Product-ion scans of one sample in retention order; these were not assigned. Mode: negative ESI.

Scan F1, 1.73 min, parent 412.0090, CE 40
m/z (Th): 203.0865 202.0788 201.0719
Relative intensity: 999 954 304

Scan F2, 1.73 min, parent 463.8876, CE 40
m/z (Th): 202.0788 203.0869 201.0716 201.0273
Relative intensity: 999 999 366 62

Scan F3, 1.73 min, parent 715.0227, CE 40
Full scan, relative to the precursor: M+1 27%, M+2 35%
m/z (Th): 203.0869 202.0788 201.0713
Relative intensity: 999 929 347

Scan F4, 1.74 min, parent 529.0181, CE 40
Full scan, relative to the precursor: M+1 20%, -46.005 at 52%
m/z (Th): 203.0868 202.0788 201.0713 136.0078
Relative intensity: 999 918 310 49

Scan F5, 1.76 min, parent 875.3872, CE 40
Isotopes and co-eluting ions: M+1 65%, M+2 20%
m/z (Th): 203.0869 202.0788 201.0717
Relative intensity: 999 974 372

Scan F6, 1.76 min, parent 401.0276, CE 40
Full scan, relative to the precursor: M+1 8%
m/z (Th): 202.0788 203.0869 151.0262 201.0718 108.0206
Relative intensity: 999 961 384 380 42

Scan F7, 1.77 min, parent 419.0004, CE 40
m/z (Th): 202.0788 203.0869 201.0718 151.0262 358.9791 201.0262 202.1032
Relative intensity: 999 908 321 141 81 49 41

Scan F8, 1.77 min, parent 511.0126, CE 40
m/z (Th): 203.0867 202.0788 201.0723 359.9767 203.0339
Relative intensity: 999 951 336 167 41

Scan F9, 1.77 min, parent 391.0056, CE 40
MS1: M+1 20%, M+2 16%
m/z (Th): 203.0869 202.0788 201.0720 151.0271 233.0169
Relative intensity: 999 996 339 69 58

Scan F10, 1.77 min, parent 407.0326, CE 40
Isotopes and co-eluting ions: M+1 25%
m/z (Th): 202.0788 203.0872 201.0713 201.0253
Relative intensity: 999 843 344 55

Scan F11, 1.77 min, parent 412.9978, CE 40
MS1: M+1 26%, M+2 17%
m/z (Th): 203.0869 202.0788 201.0714 233.0158 189.0275
Relative intensity: 999 999 393 163 41

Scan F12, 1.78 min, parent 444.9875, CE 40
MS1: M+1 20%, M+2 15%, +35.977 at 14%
m/z (Th): 202.0788 203.0875 201.0716 151.0270
Relative intensity: 999 896 412 56

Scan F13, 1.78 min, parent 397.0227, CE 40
m/z (Th): 203.0866 202.0788 201.0717 233.0169
Relative intensity: 999 982 387 86

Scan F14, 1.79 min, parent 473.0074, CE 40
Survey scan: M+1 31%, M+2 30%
m/z (Th): 202.0788 203.0869 201.0721 151.0263
Relative intensity: 999 983 349 46

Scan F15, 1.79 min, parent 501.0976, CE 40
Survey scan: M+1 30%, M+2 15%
m/z (Th): 202.0788 203.0872 201.0714 151.0260 349.0651 201.0268
Relative intensity: 999 891 375 292 78 75

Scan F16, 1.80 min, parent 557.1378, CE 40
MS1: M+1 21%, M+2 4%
m/z (Th): 135.0314 267.0737 202.0788 203.0872 557.1352 201.0715 293.0402 425.0871 175.0116
Relative intensity: 999 748 499 493 284 169 87 76 42

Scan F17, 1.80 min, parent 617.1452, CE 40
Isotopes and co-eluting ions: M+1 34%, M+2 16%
m/z (Th): 202.0788 203.0872 135.0314 349.0637 201.0717 557.1234 217.0223 293.0383 175.0116 425.0821 267.0735
Relative intensity: 999 982 405 369 349 241 155 147 121 74 73

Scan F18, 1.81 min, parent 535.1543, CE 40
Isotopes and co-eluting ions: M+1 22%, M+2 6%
m/z (Th): 202.0788 203.0869 267.0736 135.0314 201.0716 151.0257
Relative intensity: 999 993 716 710 304 57

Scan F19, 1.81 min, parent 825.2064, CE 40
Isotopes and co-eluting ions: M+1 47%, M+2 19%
m/z (Th): 202.0788 203.0870 557.1254 293.0394 135.0312 201.0715 175.0119 425.0825 267.0736 200.0067 201.0262
Relative intensity: 999 908 760 565 369 324 220 167 133 60 52

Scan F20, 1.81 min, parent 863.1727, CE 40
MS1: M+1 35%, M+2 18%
m/z (Th): 135.0313 202.0788 203.0869 267.0734 557.1351 201.0718 595.0814 330.9976 267.1084 463.0468 201.0270
Relative intensity: 999 978 926 705 441 300 121 102 48 47 46

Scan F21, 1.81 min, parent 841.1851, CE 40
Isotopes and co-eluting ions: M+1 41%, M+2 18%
m/z (Th): 202.0788 203.0873 201.0716 309.0166 135.0313 267.0735 573.1108 841.1799 441.0581
Relative intensity: 999 914 385 333 179 112 91 57 43

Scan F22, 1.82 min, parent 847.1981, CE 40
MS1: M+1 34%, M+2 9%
m/z (Th): 202.0788 203.0871 135.0315 201.0715 267.0736 557.1363 579.1112 315.0229
Relative intensity: 999 925 411 332 290 225 64 40

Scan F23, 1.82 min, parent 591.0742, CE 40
m/z (Th): 203.0870 202.0788 201.0719 209.9591 135.0314 460.0327 193.9646 327.9872
Relative intensity: 999 952 365 111 107 77 58 58

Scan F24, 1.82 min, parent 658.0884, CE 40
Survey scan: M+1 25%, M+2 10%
m/z (Th): 203.0867 202.0788 201.0715 267.0736 135.0313 352.0499 557.1337
Relative intensity: 999 949 391 137 131 88 53

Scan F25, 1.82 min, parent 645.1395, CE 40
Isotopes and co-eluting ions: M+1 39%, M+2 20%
m/z (Th): 202.0788 203.0868 377.0588 201.0714 175.0114 135.0312 245.0165 557.1245 293.0406 201.0247 129.0047
Relative intensity: 999 994 363 335 228 163 156 77 64 43 43

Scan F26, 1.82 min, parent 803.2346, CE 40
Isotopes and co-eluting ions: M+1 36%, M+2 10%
m/z (Th): 202.0788 203.0869 201.0717 267.0733 135.0314
Relative intensity: 999 978 344 147 107

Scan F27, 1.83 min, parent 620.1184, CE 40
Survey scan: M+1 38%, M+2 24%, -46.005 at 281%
m/z (Th): 203.0867 202.0788 201.0715 352.0377 219.9964 61.9885 135.0316 201.0268
Relative intensity: 999 965 287 178 150 74 54 48

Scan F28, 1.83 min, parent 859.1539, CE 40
m/z (Th): 203.0870 202.0788 201.0716 591.0739 135.0312 220.9626 208.9626
Relative intensity: 999 993 318 169 95 49 44

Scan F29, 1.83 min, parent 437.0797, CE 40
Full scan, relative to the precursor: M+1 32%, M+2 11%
m/z (Th): 202.0788 203.0870 201.0709 135.0312 175.0113 377.0587 267.0754 245.0169 168.9997 87.0088 201.0258 217.0219
Relative intensity: 999 982 326 193 98 89 81 69 62 47 47 46

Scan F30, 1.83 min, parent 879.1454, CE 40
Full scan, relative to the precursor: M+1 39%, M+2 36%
m/z (Th): 202.0788 203.0870 201.0717 135.0313 267.0730 573.1114
Relative intensity: 999 940 317 254 250 52

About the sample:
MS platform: Thermo Orbitrap Exploris 120
Run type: pooled QC
Sample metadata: chromatography: HILIC; Premier ZHILIC column (2.1 × 100 mm, 1.7 μm); material: Colon
Dataset: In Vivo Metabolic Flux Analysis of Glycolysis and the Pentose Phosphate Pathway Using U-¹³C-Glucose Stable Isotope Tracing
